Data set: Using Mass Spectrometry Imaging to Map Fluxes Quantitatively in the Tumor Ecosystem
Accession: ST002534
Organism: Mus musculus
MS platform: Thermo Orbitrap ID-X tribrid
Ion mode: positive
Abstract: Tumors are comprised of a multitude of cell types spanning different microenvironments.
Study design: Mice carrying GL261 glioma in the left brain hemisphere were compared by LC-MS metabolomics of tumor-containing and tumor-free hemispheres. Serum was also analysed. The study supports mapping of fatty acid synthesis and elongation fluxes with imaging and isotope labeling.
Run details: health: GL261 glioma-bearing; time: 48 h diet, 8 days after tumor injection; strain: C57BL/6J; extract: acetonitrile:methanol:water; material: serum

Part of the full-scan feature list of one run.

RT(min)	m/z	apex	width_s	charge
3.67	157.061	2.4e4	28	-
3.67	94.065	2.3e4	30	-
3.67	146.027	2.2e4	25	-
3.67	79.054	2.0e4	23	-
3.67	123.117	2.0e4	34	-
3.67	546.291	1.6e4	21	-
3.67	378.212	1.3e4	34	-
3.67	408.223	1.2e4	15	-
3.67	157.086	1.1e4	34	-
3.71	169.086	4.4e4	30	-
3.71	137.096	4.2e4	32	-
3.71	200.128	3.3e4	25	-
3.71	84.044	2.3e4	40	-
3.71	143.118	1.4e4	17	-
3.71	197.117	8.9e3	21	-
3.74	125.060	2.5e4	38	-
3.74	89.060	1.9e4	34	-
3.74	98.060	1.4e4	15	-
3.78	116.064	1.1e5	13	-
3.78	86.060	1.1e5	17	-
3.78	186.112	8.4e4	17	-
3.78	127.073	5.9e4	34	-
3.78	113.048	3.6e4	11	-
3.78	211.133	2.6e4	32	-
3.78	677.957	2.2e4	17	-
3.78	461.209	1.9e4	9	-
3.78	316.175	1.9e4	21	-
3.78	141.066	1.7e4	36	-
3.78	227.128	1.6e4	34	-
3.78	171.102	1.6e4	38	-
3.78	94.040	1.5e4	13	-
3.78	138.066	1.4e4	15	-
3.78	223.152	1.2e4	15	-
3.78	362.217	1.2e4	13	-
3.78	168.102	1.1e4	34	-
3.78	153.110	1.0e4	21	-
3.81	228.098	1.4e5	15	-
3.81	114.091	1.1e5	34	1
3.81	192.102	1.1e5	34	1
3.81	128.071	1.0e5	30	-
3.81	455.188	1.0e5	11	-
3.81	106.086	6.4e4	19	-
3.81	201.102	5.3e4	28	-
3.81	151.096	3.9e4	25	-
3.81	244.263	2.7e4	19	-
3.81	95.024	2.5e4	11	-
3.81	151.087	2.4e4	40	-
3.81	160.108	2.2e4	23	-
3.81	121.040	2.2e4	17	-
3.81	92.016	2.2e4	30	-
3.81	603.497	2.0e4	23	-
3.81	144.986	1.7e4	13	-
3.81	522.003	1.5e4	23	-
3.81	157.170	1.5e4	45	-
3.81	160.097	1.4e4	28	-
3.81	99.080	1.3e4	15	-
3.81	98.096	1.3e4	19	-
3.81	135.117	1.3e4	23	-
3.81	127.087	1.1e4	11	-
3.81	235.121	9.5e3	11	-
3.81	191.179	8.1e3	15	-
3.85	168.069	1.4e5	32	-
3.85	304.300	1.3e5	30	1
3.85	241.155	1.1e5	66	1
3.85	368.425	8.0e4	94	-
3.85	207.133	5.8e4	9	-
3.85	250.119	5.3e4	25	-
3.85	250.080	3.9e4	13	-
3.85	195.138	3.6e4	34	-
3.85	365.316	3.2e4	34	-
3.85	125.096	3.1e4	30	-
3.85	284.331	2.8e4	32	-
3.85	227.200	2.6e4	38	-
3.85	269.247	2.4e4	32	-
3.85	279.101	2.2e4	34	-
3.85	108.068	2.2e4	241	-
3.85	400.306	2.1e4	38	-
3.85	210.134	2.1e4	23	-
3.85	172.097	2.0e4	34	-
3.85	158.117	2.0e4	13	-
3.85	304.175	1.8e4	38	-
3.85	335.130	1.8e4	25	-
3.85	387.180	1.8e4	32	-
3.85	251.185	1.8e4	38	-
3.85	123.093	1.8e4	9	-
3.85	101.071	1.7e4	32	-
3.85	148.097	1.4e4	15	-
3.85	420.332	1.4e4	30	-
3.85	96.081	1.3e4	32	-
3.85	81.053	1.3e4	13	-
3.85	75.055	1.3e4	34	-
3.85	165.102	1.3e4	13	-
3.85	97.040	1.2e4	17	-
3.85	239.164	1.2e4	25	-
3.85	209.153	1.2e4	19	-
3.85	251.070	1.1e4	13	-
3.85	74.060	1.1e4	13	-
3.85	190.051	1.1e4	9	-
3.85	230.248	1.1e4	9	-
3.88	126.066	7.5e4	13	-
3.88	258.108	1.8e4	9	-
3.88	159.113	1.8e4	34	-
3.88	136.097	1.7e4	9	-
3.88	170.056	1.5e4	15	-
3.88	177.127	1.2e4	34	-
3.96	118.094	8.2e4	21	-
3.96	196.064	3.5e4	15	-
3.96	163.133	1.2e4	11	-
3.99	329.174	3.1e4	15	-
3.99	90.021	1.4e4	19	-
4.03	257.147	1.4e5	13	-
4.03	288.191	3.6e4	17	-
4.03	204.299	1.7e4	11	-
4.06	204.112	1.3e5	13	-
4.06	204.135	1.1e5	17	-
4.06	122.099	6.7e4	51	-
4.06	176.139	4.6e4	15	-
4.06	156.042	4.5e4	13	-
4.06	407.239	2.7e4	8	-
4.10	173.408	8.7e4	17	-
4.10	118.095	8.1e4	15	-
4.10	118.098	6.0e4	13	-
4.10	118.070	5.3e4	17	-
4.10	204.151	3.7e4	13	-
4.10	204.157	3.6e4	10	-
4.10	102.055	3.4e4	19	-
4.10	204.087	3.3e4	15	-
4.10	118.108	3.3e4	15	-
4.10	118.059	2.2e4	17	-
4.13	221.034	1.0e5	13	-
4.13	207.127	3.1e4	17	-
4.13	82.048	2.3e4	40	-
4.13	610.184	2.0e4	127	-
4.17	204.132	1.6e5	10	-
4.17	210.079	7.9e4	32	-
4.17	118.093	7.8e4	17	-
4.17	133.099	7.4e4	13	-
4.17	204.137	7.1e4	17	-
4.17	84.081	5.1e4	21	-
4.17	173.410	3.6e4	23	-
4.17	87.093	3.5e4	19	-
4.17	118.103	3.5e4	21	-
4.17	226.105	2.9e4	19	-
4.17	603.497	2.4e4	21	-
4.17	528.301	1.5e4	27	-
4.20	132.107	7.3e4	8	-
4.20	137.046	4.8e4	10	-
4.20	132.095	4.0e4	23	-
4.20	285.178	3.4e4	27	-
4.20	235.050	3.3e4	23	-
4.20	502.410	2.8e4	19	-
4.20	759.573	2.7e4	27	-
4.20	565.995	2.6e4	27	-
4.20	369.428	2.5e4	36	-
4.20	251.185	1.9e4	13	-
4.20	510.291	1.8e4	21	-
4.20	506.296	1.8e4	10	-
4.20	284.331	1.2e4	47	-
4.23	230.248	4.0e4	17	-
4.23	370.233	3.4e4	19	-
4.23	123.964	2.8e4	23	-
4.23	436.254	2.5e4	21	-
4.23	546.306	2.5e4	29	-
4.23	466.264	2.0e4	27	-
4.23	620.436	1.7e4	28	-
4.23	494.296	1.5e4	21	-
4.23	473.264	1.5e4	23	-
4.23	512.306	1.5e4	19	-
4.23	524.306	1.1e4	15	-
4.27	111.044	3.7e4	42	-
4.27	259.165	3.4e4	28	-
4.27	169.058	3.2e4	13	-
4.27	392.228	2.5e4	19	-
4.27	158.129	2.4e4	10	-
4.27	420.259	2.0e4	19	-
4.27	278.171	1.9e4	8	-
4.27	488.018	1.5e4	25	-
4.27	340.394	1.3e4	34	-
4.27	663.454	1.3e4	45	-
4.27	105.074	1.3e4	15	-
4.27	150.086	1.3e4	8	-
4.27	171.102	1.3e4	30	-
4.27	404.228	1.2e4	19	-
4.31	218.139	8.2e4	17	-
4.31	174.112	7.3e4	17	-
4.31	126.066	2.1e4	34	-
4.31	84.044	1.8e4	19	-
4.31	537.535	1.6e4	25	-
4.31	330.191	1.5e4	11	-
4.31	376.233	1.4e4	17	-
4.31	163.075	1.3e4	47	-
4.31	70.065	1.3e4	21	-
4.34	136.076	1.1e5	15	-
4.34	174.055	4.5e4	15	-
4.34	120.044	4.2e4	13	-
4.34	201.102	3.3e4	28	-
4.34	117.057	2.2e4	15	-
4.34	163.086	2.0e4	15	-
4.34	438.270	1.7e4	21	-
4.34	220.145	1.4e4	11	-
4.34	246.133	1.3e4	23	-
4.38	302.142	4.1e4	13	-
4.38	231.074	2.7e4	13	-
4.38	86.100	2.6e4	15	-
4.38	132.111	2.1e4	15	-
4.38	787.604	1.5e4	17	-
4.38	86.103	1.4e4	11	-
4.38	154.061	1.4e4	21	-
4.38	213.148	1.3e4	42	-
4.38	123.093	1.2e4	34	-
4.38	432.259	1.2e4	13	-
4.38	120.056	1.1e4	15	-
4.38	147.092	1.1e4	15	-
4.38	226.144	1.0e4	13	-
4.41	194.085	1.6e5	23	-
4.41	87.093	3.9e4	8	-
4.41	115.075	3.7e4	23	-
4.41	139.027	3.6e4	23	-
4.41	157.097	2.3e4	17	-
4.41	454.264	2.0e4	25	-
4.41	212.101	1.9e4	17	-
4.41	380.228	1.5e4	21	-
4.41	138.066	1.4e4	21	-
4.41	67.054	1.4e4	11	-
4.41	97.040	1.3e4	23	-
4.41	151.112	1.2e4	23	-
4.41	684.203	9.5e3	34	-
4.41	197.117	8.8e3	23	-
4.41	321.166	8.4e3	15	-
4.45	132.105	1.5e5	13	-
4.45	132.099	1.3e5	8	1
4.45	154.084	4.8e4	25	-
4.45	121.040	3.2e4	28	-
4.45	151.096	2.8e4	30	-
4.45	478.122	2.4e4	8	-
4.45	215.256	1.6e4	21	-
4.45	324.211	1.5e4	8	-
4.45	222.097	1.4e4	11	-
4.45	221.092	1.4e4	17	-
4.45	180.053	1.4e4	17	-
4.45	616.177	1.3e4	17	-
4.45	762.583	1.2e4	17	-
4.45	135.080	1.2e4	21	-
4.45	556.099	1.1e4	11	-
4.45	122.102	1.1e4	13	-
4.45	99.080	1.1e4	19	-
4.45	213.094	1.0e4	15	-
4.45	210.112	9.3e3	15	-
4.45	336.202	9.1e3	23	-
4.45	135.117	8.8e3	21	-
4.48	234.077	7.2e4	36	-
4.48	157.061	6.2e4	23	-
4.48	369.009	3.3e4	8	-
4.48	252.163	2.8e4	15	-
4.48	680.480	2.1e4	102	-
4.48	248.157	2.1e4	11	-
4.48	326.109	1.7e4	8	-
4.48	343.190	1.6e4	17	-
4.48	248.155	1.4e4	8	-
4.48	603.999	1.4e4	21	-
4.48	255.159	1.4e4	36	-
4.48	123.102	1.4e4	45	-
4.48	170.056	1.4e4	30	-
4.48	144.065	1.2e4	23	-
4.48	184.133	1.1e4	26	-
4.48	256.263	1.1e4	42	-
4.48	163.133	9.6e3	19	-
4.52	86.098	8.4e4	17	-
4.52	316.175	6.2e4	13	1
4.52	182.102	5.4e4	9	-
4.52	296.170	3.6e4	9	-
4.52	201.087	1.7e4	11	-
4.52	92.016	1.5e4	38	-
4.52	130.061	1.2e4	9	-
4.52	149.132	1.1e4	36	-
4.52	172.097	1.1e4	42	-
4.52	158.117	9.5e3	30	-
4.52	210.107	9.4e3	13	-
4.52	126.091	9.1e3	15	-
4.52	115.087	9.0e3	19	-
4.55	150.112	1.3e5	104	-
4.55	214.253	7.9e4	32	-
4.55	204.087	2.8e4	17	-
4.55	162.112	2.3e4	17	-
4.55	76.076	1.3e4	40	-
4.55	193.122	1.2e4	49	-
4.55	168.065	1.2e4	38	-
4.55	139.087	1.2e4	34	-
4.55	186.076	1.0e4	11	-
4.55	177.127	8.6e3	11	-
4.59	192.102	9.8e4	109	-
4.59	178.086	5.5e4	13	-
4.59	211.980	3.4e4	11	-
4.59	181.999	1.9e4	36	-
4.59	177.069	1.8e4	13	-
4.59	224.113	1.7e4	11	-
4.59	213.978	1.6e4	9	-
4.59	163.132	1.1e4	9	-
4.62	164.092	1.4e5	34	-
4.62	253.007	3.3e4	11	-
4.66	102.055	1.0e5	13	-
4.66	87.026	2.3e4	13	-
4.66	154.072	2.1e4	13	-
4.66	151.058	1.9e4	9	-
4.70	262.148	1.0e5	11	-
4.70	263.151	8.7e4	11	-
4.70	98.984	7.5e4	17	-
4.70	264.154	5.8e4	11	-
4.70	266.075	4.8e4	13	-
4.70	144.138	3.6e4	15	-
4.70	112.053	3.0e4	9	-
4.70	113.048	2.7e4	13	-
4.70	248.106	2.6e4	13	-
4.70	139.123	1.2e4	30	-
4.70	165.102	1.2e4	40	-
4.70	150.063	1.1e4	9	-
4.70	182.154	9.3e3	32	-
4.73	487.178	1.0e5	11	-
4.73	116.064	7.6e4	13	-
4.73	250.113	4.4e4	11	-
4.73	249.109	3.9e4	11	-
4.73	155.010	3.6e4	15	-
4.73	251.116	2.8e4	11	-
4.73	95.024	2.7e4	11	-
4.73	247.103	2.5e4	11	-
4.73	265.158	2.4e4	9	-
4.73	252.120	2.1e4	11	-
4.73	94.040	2.1e4	11	-
4.73	158.020	1.9e4	13	-
4.73	179.126	1.2e4	40	-
4.73	163.132	1.2e4	17	-
4.73	291.999	9.7e3	26	-
4.73	341.008	8.5e3	17	-
4.77	295.129	1.1e5	8	-
4.77	245.077	8.0e4	11	-
4.77	296.132	5.0e4	8	-
4.77	297.135	4.5e4	8	-
4.77	209.056	4.0e4	13	-
4.77	122.094	3.3e4	23	-
4.77	304.175	3.1e4	13	-
4.77	267.059	2.6e4	11	-
4.77	245.161	1.9e4	11	-
4.77	718.022	1.3e4	32	-
4.77	187.126	1.1e4	30	-
4.80	409.187	1.5e5	11	1
4.80	188.066	1.2e5	13	-
4.80	188.075	1.1e5	13	-
4.80	205.103	5.0e4	11	-
4.80	188.064	4.6e4	15	-
4.80	104.073	3.9e4	8	-
4.80	471.109	2.3e4	13	-
4.80	308.045	2.2e4	17	-
4.80	118.067	2.1e4	11	-
4.80	146.063	1.9e4	8	-
4.80	283.074	1.8e4	11	-
4.80	243.053	1.7e4	15	-
4.80	207.144	1.6e4	8	-
4.80	69.113	1.5e4	21	-
4.80	179.045	1.2e4	19	-
4.80	176.107	1.1e4	34	-
4.80	177.048	1.1e4	28	-
4.84	130.065	1.5e5	13	-
4.84	142.065	1.5e5	13	-
4.84	160.076	1.2e5	13	-
4.84	227.079	9.5e4	15	-
4.84	206.094	5.9e4	13	-
4.84	189.068	5.8e4	13	1
4.84	119.016	4.8e4	15	-
4.84	127.050	4.8e4	11	-
4.84	249.061	4.2e4	17	-
4.84	253.227	3.8e4	17	-
4.84	89.039	2.4e4	13	-
4.84	313.546	2.1e4	32	-
4.84	431.169	1.6e4	8	-
4.84	168.081	1.5e4	13	-
4.84	267.019	1.1e4	11	-
4.87	200.237	1.2e5	25	1
4.87	202.217	8.1e4	23	-
4.87	188.078	3.4e4	15	-
4.87	122.093	3.2e4	17	-
4.87	444.199	2.2e4	8	-
4.87	222.124	2.0e4	13	-
4.87	205.090	1.9e4	15	-
4.87	205.105	1.5e4	13	-
4.87	135.080	1.0e4	13	-
4.91	230.047	1.2e5	34	-
4.91	188.076	9.7e4	13	-
4.91	103.050	8.4e4	11	-
4.91	276.126	5.8e4	11	-
4.91	113.035	4.7e4	13	-
4.91	205.104	4.5e4	8	-
4.91	718.058	4.3e4	30	-
4.91	311.549	3.2e4	28	-
4.91	312.547	3.1e4	32	-
4.91	188.080	3.0e4	13	-
4.91	75.055	2.8e4	17	-
4.91	178.040	2.5e4	32	-
4.91	86.024	1.5e4	8	-
4.91	345.003	1.5e4	32	-
4.91	176.971	1.4e4	26	-
